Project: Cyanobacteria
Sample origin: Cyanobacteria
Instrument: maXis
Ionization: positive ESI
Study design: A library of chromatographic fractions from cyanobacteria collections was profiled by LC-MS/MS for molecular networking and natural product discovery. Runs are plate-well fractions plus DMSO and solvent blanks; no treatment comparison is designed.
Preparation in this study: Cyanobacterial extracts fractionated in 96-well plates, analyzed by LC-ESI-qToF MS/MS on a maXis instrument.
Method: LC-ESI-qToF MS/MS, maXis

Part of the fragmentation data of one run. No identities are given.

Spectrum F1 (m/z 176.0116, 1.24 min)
106.9997:999 97.9946:951 137.0017:692 116.0051:390 146.0062:328 101.0033:323 138.0000:216 147.0025:188 99.9905:112 127.0109:98 138.9963:93 134.9582:81 105.9825:79 90.9825:78 107.9965:72 118.0070:71 98.9930:68 134.9782:68 158.0012:65 157.0719:64 130.1183:59 143.9796:59 137.0870:52 106.8613:51 132.0072:51 156.9572:50

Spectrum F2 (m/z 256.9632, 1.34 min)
178.9451:999 134.9572:369 196.9574:174 256.9611:154 162.9732:143 176.9520:129 110.8544:103 152.9648:100 144.9867:94 150.9444:89 101.9512:87 150.9664:87 79.9005:83 131.1078:80 149.9265:80 167.9189:80 158.9534:78 209.0859:78 179.9469:76 212.9699:76 214.9425:76 254.9394:76 149.9436:74 177.9473:74 166.9918:72 254.9616:72 136.9043:71 219.1000:71

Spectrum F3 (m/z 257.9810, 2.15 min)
178.9455:999 134.9558:222 256.2557:212 163.1485:182 180.9426:150 197.9708:143 211.9475:137 239.1567:113 65.9344:101 241.9932:92 256.1534:92 213.9544:90 235.9202:90 77.1108:88 179.9974:88 255.9859:88 183.0958:86 191.8663:86 213.1139:86 131.1033:85 219.2031:85 134.9805:81 219.1677:81 152.0517:79 124.1229:77 135.9024:77 162.9749:77 130.0775:75

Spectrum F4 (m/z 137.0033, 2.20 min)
97.9945:999 106.9997:357 116.0066:350 134.9435:164 116.9370:162 98.9900:88 105.9846:82 99.9905:77 115.9856:74 118.0286:71 106.9786:68 89.9301:67 120.0263:55 115.8749:42

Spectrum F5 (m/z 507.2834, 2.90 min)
507.2790:999 139.0903:133 197.0200:118 426.6725:116 372.8971:114 123.0422:110 214.9601:110 279.1205:106 398.9326:106 363.0587:102 426.8986:98 177.1041:96 198.0353:96 430.9421:96 442.9987:96 151.0374:92 337.9343:92 401.2136:92 460.2673:90 350.6895:88 418.0992:88 126.0976:86 199.0409:86 252.9953:86 351.1592:86 446.9366:84 504.4477:84 319.2232:82

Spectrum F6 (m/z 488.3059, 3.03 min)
470.2884:999 413.2708:518 257.1238:466 247.1348:443 154.9885:436 330.9710:413 145.8963:330 187.0775:323 277.8309:323 471.3531:323 315.1218:308 452.9137:308 470.3339:308 215.0620:300 353.0634:293 445.1244:293 105.0155:285 199.1373:285 295.0557:285 351.1960:285 211.1513:278 471.2931:278 273.1111:270 362.0502:270 263.1198:263 341.0177:263 341.1721:263 353.0260:263

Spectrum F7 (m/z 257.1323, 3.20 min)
257.1291:999 178.9456:278 229.1342:168 228.0886:165 242.1042:113 134.9578:84 181.1235:81 196.9551:74 212.1088:70 188.1063:62 199.0849:59 227.0812:59 229.0997:59 170.0841:59 230.1377:59 197.0836:57 156.0779:54 146.0908:47 168.0810:46 145.0511:42 68.0684:41 197.0613:41 184.1172:39 108.0742:39 215.9703:39 136.9575:38 239.0019:37 88.9173:36

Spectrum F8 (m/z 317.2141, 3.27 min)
162.9725:999 240.9864:475 315.2237:371 315.1101:127 176.0804:122 154.0559:113 227.1202:95 184.1218:91 101.9484:90 241.9901:90 284.0865:90 180.9848:88 235.1143:88 299.1635:84 155.0233:82 107.9669:81 163.9672:79 237.1721:79 238.9716:79 280.0121:77 296.0652:77 139.0034:75 241.1332:75 275.0586:75 295.0671:74 269.1525:72 275.1081:72 225.1569:68

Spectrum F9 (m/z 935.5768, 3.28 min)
479.2751:999 478.2679:320 480.2840:205 329.2138:111 328.2033:68 222.8097:64 245.1085:63 477.2570:62 624.0178:62 481.2834:60 495.2764:58 607.1353:58 473.9987:56 256.1037:55 878.4301:53 226.9523:51 301.2069:51 480.2093:50 860.1807:48 310.1151:46 636.8052:46 455.4079:44 478.4532:43 484.1907:43 877.9523:43 207.0618:42 933.5677:42 270.1198:41

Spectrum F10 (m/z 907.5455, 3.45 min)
465.2610:999 907.5337:345 189.0159:306 466.2637:277 190.0177:144 468.2603:92 883.4750:54 349.1664:51 192.0179:50 651.1945:49 361.2253:47 833.1373:47 434.0543:46 818.0347:45 467.2822:44 650.7730:44 820.7693:44 463.2483:37

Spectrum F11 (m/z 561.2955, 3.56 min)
483.2740:999 439.2817:363 484.2770:289 135.0291:112 441.2892:110 485.2869:104 440.2818:93 222.0203:80 121.1015:78 230.2581:78 272.2536:78 252.2233:70 482.2703:70 124.1207:68 439.8331:67 462.2548:67 470.5632:65 499.2932:65 207.0591:62 352.8245:62 401.2445:62 481.2996:62 486.3524:62 180.9627:61 295.1722:61 396.1903:61 411.2578:61 480.3181:61

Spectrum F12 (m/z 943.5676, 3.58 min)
483.3864:999 439.3850:975 484.3896:269 440.3866:244 485.3943:142 441.3952:134 865.4845:75 464.2069:70 766.4321:70 463.4010:69 107.1153:68 233.0531:68 294.0977:66 338.9153:66 708.3065:66 264.9682:65 489.3039:65 489.9645:65 140.0758:63 220.9799:63 374.7715:60 438.4234:60 487.4036:60 497.9496:60 505.3367:60 655.5168:60 175.1173:59 856.8337:59

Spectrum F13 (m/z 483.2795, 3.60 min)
439.4904:999 440.4926:390 441.4936:93 481.4831:76 457.5093:53 465.4720:40 163.1145:37 416.9259:35 313.2667:31 341.9153:31

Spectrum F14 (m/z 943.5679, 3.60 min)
483.5013:999 439.4919:891 440.4956:167 484.5022:152 485.5109:75 441.4964:67 461.5153:57 479.4686:53 457.5088:48 333.7740:40 320.3496:39 480.5633:36 899.9933:36 578.5812:35 235.0725:34 455.4325:34 482.2187:34 942.0333:34 313.9506:33 453.4337:33 483.4348:33 425.4514:33 443.5350:33 483.5640:32 421.4697:31 499.5829:31 524.5354:31

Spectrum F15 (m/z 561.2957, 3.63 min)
483.5001:999 484.5068:720 439.4891:509 440.4938:223 399.4820:98 260.1177:87 501.5248:84 319.2888:81 304.2005:79 482.7872:79 433.3975:76 441.4910:76 233.2509:74 203.1198:73 481.4933:73 559.5908:73 518.4860:71 531.5272:71 277.2435:68 363.2494:67 389.4290:67 437.4518:67 443.4785:67 362.0211:65 559.4919:65 359.3293:64 381.4601:64 243.0318:62

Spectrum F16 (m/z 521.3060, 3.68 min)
483.3849:999 439.3842:616 443.3830:243 484.3872:224 399.3811:218 437.3387:116 485.3835:116 440.3859:110 418.3972:104 381.3642:99 457.3868:96 392.3353:90 455.3505:90 456.4635:85 298.2284:79 458.8780:77 127.1442:76 503.4212:75 457.7232:72 477.4138:72 467.3808:71 412.8378:69 168.9688:68 123.0732:67 111.9331:65 135.1535:65 217.2670:65 245.1197:65

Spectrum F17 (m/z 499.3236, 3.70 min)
481.3091:999 482.3085:285 497.2514:248 425.2729:208 497.2939:155 463.2932:143 163.1463:104 407.2595:99 464.2981:92 465.2329:82 189.1602:80 365.1730:78 482.4051:75 409.2697:68 390.2540:63 444.2852:63 273.2195:57 135.1205:56 288.9204:56 446.2903:56 366.1917:55 443.2767:55 453.2918:54 255.7182:51 193.0904:50 159.1137:49 285.1855:49 188.1569:48

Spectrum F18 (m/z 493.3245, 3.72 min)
475.3046:999 476.3048:625 443.2811:572 425.2699:183 461.2889:183 444.2849:174 149.0235:156 458.3039:153 462.2944:147 259.2450:141 439.2836:138 259.1348:137 491.2346:127 457.2930:125 426.2675:122 167.0343:112 187.1452:107 257.2263:102 490.2095:100 399.2850:95 244.1369:91 199.0614:88 365.1752:88 477.3043:84 287.1300:82 465.2281:82 184.9085:79 316.1786:78

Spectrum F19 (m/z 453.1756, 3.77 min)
317.9082:999 327.1007:648 129.0533:604 371.1938:604 391.1037:582 215.1348:571 422.2473:538 451.2432:538 418.0576:527 336.8953:516 191.1031:505 298.8796:505 167.0687:494 183.1240:494 365.8811:494 388.6672:483 230.1293:472 247.0908:461 451.2822:461 146.0525:450 395.1761:450 438.1935:450 213.0933:439 183.0783:428 229.1220:428 251.1161:428 359.1210:428 388.2396:428

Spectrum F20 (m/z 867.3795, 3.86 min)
453.1680:999 455.1684:199 437.1887:187 454.1703:175 438.1924:68 456.1729:64 241.0962:62 454.2217:62 582.7478:62 764.3998:61 607.3022:57 455.3231:55 418.1355:53 428.3223:51 439.2041:47 275.1709:45 392.4200:45 289.1035:44 338.8420:44 684.6670:44 456.9000:42 275.9638:41 458.0750:41 593.7875:41 746.2349:41 605.0776:40 201.0970:39 666.5048:39

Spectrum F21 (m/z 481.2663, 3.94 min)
479.2654:999 437.2692:550 317.2078:500 401.2487:316 439.2816:312 478.2713:312 188.0859:261 449.2342:261 288.1665:248 151.0469:238 297.1103:238 310.1176:229 368.3522:229 393.2004:229 464.2521:229 479.7335:229 201.0967:224 135.0266:220 379.1872:220 400.9138:215 441.3614:215 479.1757:215 289.1843:211 327.8715:206 440.3014:206 463.2416:206 362.1143:202 281.1086:197

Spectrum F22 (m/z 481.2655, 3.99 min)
481.2605:999 479.2818:298 437.2640:267 479.2464:166 464.2559:118 365.1703:114 449.2196:87 180.1068:83 263.1627:80 133.1002:79 198.2116:79 205.0762:79 420.1789:76 434.8341:76 113.0232:75 256.0559:72 257.2484:72 204.2163:71 242.1975:69 269.1100:69 272.1024:69 391.2300:69 127.1455:67 185.1335:65 250.2326:65 257.9671:65 375.1653:65 461.2324:65

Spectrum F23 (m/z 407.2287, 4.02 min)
407.2238:999 317.2084:496 405.2006:404 393.2755:246 405.2887:200 315.1943:170 391.3754:142 258.9075:135 404.2940:133 151.0757:131 217.1127:131 323.1152:131 153.1357:129 271.1673:126 256.1417:124 189.1629:122 243.1429:122 254.9899:122 309.1931:122 233.0794:117 269.0902:117 258.2259:113 229.1341:110 329.2433:108 343.1563:108 223.1483:106 239.1037:106 284.1098:106

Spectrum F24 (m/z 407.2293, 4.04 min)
407.2235:999 317.2096:432 405.2164:138 315.1871:130 329.2033:95 285.1370:87 389.2533:84 327.1581:83 209.9554:81 254.1164:81 367.2564:80 135.0450:72 339.1967:72 370.2566:72 394.1400:72 151.0003:71 159.1161:71 319.2105:70 344.9279:70 215.0996:68 298.6764:68 180.0905:67 268.1472:67 316.1998:67 342.0287:67 349.9546:67 152.9411:65 191.0645:65

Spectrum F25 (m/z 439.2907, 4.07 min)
437.2303:999 151.0760:795 135.0803:599 437.1944:536 257.1139:390 423.2957:386 291.1674:381 169.0436:372 187.1460:368 424.2650:331 255.1400:327 167.0322:304 255.1136:304 379.2591:286 421.3110:277 217.1184:272 175.1148:268 250.0968:263 305.1466:263 203.1196:259 423.2539:259 159.1187:254 179.1516:245 323.1602:241 395.2511:241 399.2019:241 288.9109:236 384.4682:236

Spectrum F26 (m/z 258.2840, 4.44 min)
256.2659:999 178.9456:690 179.9631:654 197.0223:546 187.0719:431 121.1065:424 147.1175:424 236.1217:410 214.0968:388 144.0988:366 163.0746:359 179.0957:359 187.9958:359 101.9543:352 134.9585:352 196.1378:352 135.0798:338 180.1387:338 201.1616:338 228.1102:338 161.0628:331 177.1514:331 223.1096:331 239.0267:331 197.9901:323 166.0848:316 218.9445:316 229.1099:316

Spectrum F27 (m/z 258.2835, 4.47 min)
256.2598:999 145.0969:709 189.1584:656 107.0857:610 241.1240:541 178.9475:519 208.9477:488 163.1409:450 240.2687:442 249.1225:419 165.0734:412 101.9512:404 119.0862:381 161.1312:381 203.1257:374 243.2077:366 205.0911:358 214.0883:358 176.9530:351 179.9599:351 161.1085:343 174.1367:343 199.1543:343 191.0923:335 201.1695:335 225.1031:335 151.1131:328 198.0646:328

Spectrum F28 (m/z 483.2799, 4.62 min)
481.2888:999 483.2733:346 441.2566:304 453.2465:145 451.2434:124 130.1318:113 315.1972:113 317.2122:113 288.9236:111 463.2572:111 234.1257:109 346.8269:109 297.1170:107 309.1735:107 450.8824:105 450.5486:103 381.1156:101 480.2820:101 452.3120:99 464.2854:97 253.0769:95 281.1184:95 456.2230:95 424.1181:94 427.0538:94 275.2331:92 439.8656:90 299.1341:86

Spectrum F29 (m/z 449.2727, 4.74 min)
449.2684:999 173.0193:281 447.2527:262 369.0512:93 174.0220:88 162.0721:84 359.3961:68 351.0911:63 270.0800:62 367.0581:62 385.2686:62 406.1774:62 411.1559:62 316.1538:58 442.1976:58 177.0479:55 373.1997:55 401.1526:55 402.1578:55 433.1997:55 421.0903:54 311.1557:53 377.1317:53 401.2682:53 433.3281:53 446.2311:53 155.1866:52 369.1353:52

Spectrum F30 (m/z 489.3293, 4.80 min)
449.2655:999 471.3026:266 450.2734:235 173.0203:199 472.3145:120 451.2781:91 452.2929:79 289.9834:53 137.0530:52 149.0210:52 174.0261:52 343.8826:51 347.2309:51 227.1798:50 365.1447:50 407.2547:50 433.1458:49 201.1586:48 213.0757:48 257.2250:48 442.1767:48 151.1544:46 257.1585:46 119.0859:45 161.1284:45 453.3062:44 486.2350:44 128.0919:43

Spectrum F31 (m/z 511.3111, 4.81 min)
511.3035:999 434.2810:143 449.2605:110 451.2737:104 450.2616:63 473.3188:56 495.2650:55 490.3211:51 188.0447:46 175.1331:43 235.0624:43 272.8837:43 243.0961:43 452.2852:43 392.7896:42 396.9105:42 323.1099:41 477.2532:41 165.1319:40 214.0849:40 451.5247:40 177.0823:39 232.1415:39 470.2683:39 239.1280:39 263.1678:39 266.9296:39 431.0605:38

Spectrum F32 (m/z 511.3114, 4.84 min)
434.2787:999 472.3167:626 509.2906:502 435.2772:474 450.2632:440 313.1353:412 467.3195:412 473.3270:367 477.2819:356 399.9099:350 508.3264:344 454.7658:327 455.0630:322 289.2484:316 291.0044:316 470.8728:316 349.2103:310 357.1621:310 261.1441:305 227.0807:299 489.3403:288 327.1650:282 427.8230:282 191.1910:277 229.1257:271 358.0014:271 426.2683:265 490.3203:265

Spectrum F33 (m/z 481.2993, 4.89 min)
481.2933:999 479.2755:92 449.2278:87 479.2433:60 329.2048:53 465.2955:51 315.1902:49 317.2027:48 443.2410:43 316.2019:40 463.2491:38 324.8938:35 437.2671:31 330.1352:30 377.2131:30 466.2922:29 438.2668:29 400.2581:27 344.9618:26 187.1401:26 377.2206:26 330.2116:25 261.1511:24 207.0732:23 248.1339:23 373.1581:23 474.2917:23 286.0927:23

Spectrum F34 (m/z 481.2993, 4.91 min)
479.2778:999 438.2670:607 463.2445:589 479.2377:576 449.2303:539 464.2892:527 297.1826:447 465.2976:441 329.2117:411 347.6952:398 440.8810:380 317.2133:368 455.2591:368 407.2674:362 207.1047:349 411.4351:337 360.2046:331 479.2009:331 223.0117:325 328.9466:325 359.8043:325 331.1195:319 203.1029:313 279.1335:313 450.2329:313 133.9834:306 249.9399:300 351.1252:300

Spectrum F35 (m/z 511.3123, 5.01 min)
511.3051:999 467.3139:358 468.3155:113 469.3182:17

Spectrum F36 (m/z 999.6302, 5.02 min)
511.3029:999 467.3123:518 512.3053:391 468.3178:129 513.3119:61 469.3227:31

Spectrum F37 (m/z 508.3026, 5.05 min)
467.3136:999 468.3139:194

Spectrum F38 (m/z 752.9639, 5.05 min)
445.3294:999 326.1810:394 427.3195:305 188.0603:293 381.2782:229 446.3348:221 263.1292:194 197.0632:173 428.3217:170 730.4429:156 326.6830:141 363.2706:130 527.2643:127 335.2704:124 730.9722:118 169.0862:109 123.0446:105 447.3354:103 409.3101:100 437.2400:97 563.2913:95 269.1915:94 354.1854:94 483.2701:94 467.3220:92 739.3226:88 370.1835:86 464.3051:86

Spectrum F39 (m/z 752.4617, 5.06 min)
445.3315:999 326.1828:677 446.3347:565 381.2766:512 427.3190:456 188.0594:371 197.0652:253 437.2307:198 730.9547:195 382.2737:168 447.3374:168 409.3078:162 294.1554:155 326.6857:150 335.1924:144 730.4472:137 473.3161:135 293.1813:122 175.1463:121 527.2598:116 674.1915:112 695.3540:111 464.3062:104 317.6667:101 528.2673:99 363.8051:97 511.3047:97 123.0448:96

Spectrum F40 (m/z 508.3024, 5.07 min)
467.3131:999 468.3161:186 326.1849:35

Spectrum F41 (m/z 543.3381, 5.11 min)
511.3055:999 467.3185:431 502.8109:287 464.3059:277 541.3163:219 427.3093:209 197.0632:202 345.1169:199 500.3339:199 512.3002:199 183.0568:196 187.1128:186 326.1821:186 365.7100:186 480.7151:186 236.0484:183 235.0546:176 241.1455:176 455.8027:176 494.2845:173 197.0141:170 365.1888:170 507.9934:170 124.9913:163 174.0447:160 175.1466:160 303.1616:160 333.1434:160

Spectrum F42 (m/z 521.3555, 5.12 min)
471.3122:999 503.3369:707 149.0238:511 472.3126:400 195.0651:223 135.1152:195 504.3379:186 147.1148:176 453.3008:171 227.0903:147 257.2271:143 473.3181:134 166.0567:133 489.3093:132 257.1493:128 151.0404:126 149.1306:117 167.0345:113 123.0408:111 205.0846:109 285.1911:104 407.2539:102 213.1573:100 321.1850:99 485.3409:99 271.2397:95 364.1892:92 381.2730:91

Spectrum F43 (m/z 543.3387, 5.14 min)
511.3035:999 512.3013:854 468.3097:821 467.3092:709 326.1913:597 381.2726:514 235.0535:503 502.2991:380 445.3445:357 541.3279:352 325.1708:335 174.0406:329 163.0061:324 493.3138:318 160.0265:307 479.7948:307 502.8141:307 210.0538:301 221.0899:290 365.1988:290 253.2059:285 275.1707:285 281.1421:285 350.6629:285 358.1187:285 364.6964:285 209.0598:279 225.1299:279

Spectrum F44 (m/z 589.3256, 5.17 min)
511.3028:999 512.3070:353 467.3156:259 468.3141:82 513.3112:69

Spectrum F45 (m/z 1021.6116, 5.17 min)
533.2856:999 534.2880:270 497.2924:176 1021.5966:132 535.2924:104 528.2742:96 531.2794:92 529.2656:83 361.2745:81 544.3394:80 507.3301:70 498.2929:67 701.3614:65 390.0383:63 278.1403:62 543.3287:62 259.0917:59 133.1003:57 210.0683:57 261.1433:57 529.3780:57 536.2922:56 287.1609:55 289.2558:55 505.1187:55 251.1812:54 502.8259:53 380.2581:50

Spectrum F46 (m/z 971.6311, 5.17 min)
483.3094:999 481.2548:539 482.2571:380 484.3124:338 479.2393:180 511.2975:169 482.2972:144 543.3257:123 489.3158:118 261.1492:117 281.1141:107 486.2952:99 296.1353:91 188.9661:87 453.2996:87 445.3257:84 472.3030:84 512.3106:82 533.2672:79 934.8997:79 317.1851:76 333.9688:72 445.2328:72 146.0791:71 486.3303:70 752.4566:70 235.0955:68 298.1201:68

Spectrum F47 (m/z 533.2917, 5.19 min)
533.2847:999 531.3710:112 327.1873:98 465.3003:85 465.8091:72 328.6781:64 530.2905:57 356.1642:54 486.3235:53 335.1810:50 452.2492:48 253.0425:47 472.3068:47 372.1746:46 443.2607:46 466.8110:46 197.1455:45 227.0872:44 339.6667:44 425.2722:44 327.6850:44 347.6953:44 454.2874:44 238.1355:43 514.2842:43 161.0276:41 339.0362:41 457.2999:41

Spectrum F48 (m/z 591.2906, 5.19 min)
511.3033:999 467.3136:433 512.3059:401 468.3118:130 513.3162:61 518.2267:54 533.2736:51 183.0542:49 551.2342:48 213.0907:45 589.3049:44 276.1622:42 331.1487:42 256.1260:40 514.1804:39 188.0588:38 510.7022:38 505.2208:37 191.0665:35 349.1739:35 362.2512:35 367.1389:35 429.4846:35 180.9935:34 511.0441:34 271.0169:33 589.2540:33 542.2773:32

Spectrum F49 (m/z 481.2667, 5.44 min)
463.2894:999 439.2819:827 479.2742:827 465.2948:706 245.1491:623 466.3002:469 440.2861:437 449.2354:372 451.2294:369 464.2833:365 349.1751:348 151.0738:344 365.1618:340 326.1491:333 350.1798:297 420.2254:294 348.1678:276 197.0573:272 463.2589:265 479.1148:244 194.1333:233 260.1663:233 280.1085:233 321.1992:229 366.1796:226 400.1970:226 312.9526:211 407.3043:208

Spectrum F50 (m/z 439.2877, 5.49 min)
439.2821:999 151.0751:234 405.2716:145 424.2878:135 423.2916:115 175.0751:101 191.1069:100 205.1192:98 149.1337:83 243.2092:77 152.0736:71 289.1719:70 231.1413:67 213.1573:65 189.1656:64 191.0784:62 175.1448:60 437.2313:59 399.6994:58 291.2356:56 383.2013:53 249.1034:51 165.0912:51 422.3373:51 133.0978:50 143.0923:50 241.2041:50 109.0989:49

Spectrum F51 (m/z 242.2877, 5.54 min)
242.2848:999 231.1170:301 162.9738:224 240.1309:216 135.1168:214 232.1107:195 171.1372:141 191.0922:141 228.0478:127 165.1603:125 230.1173:125 127.0512:116 180.1254:114 157.0843:108 227.9456:108 183.0703:104 162.0723:102 97.0745:100 185.1713:100 198.8958:100 203.1092:100 208.0710:100 222.1357:100 196.1072:98 214.9072:98 130.9642:96 153.0569:96 225.1836:96
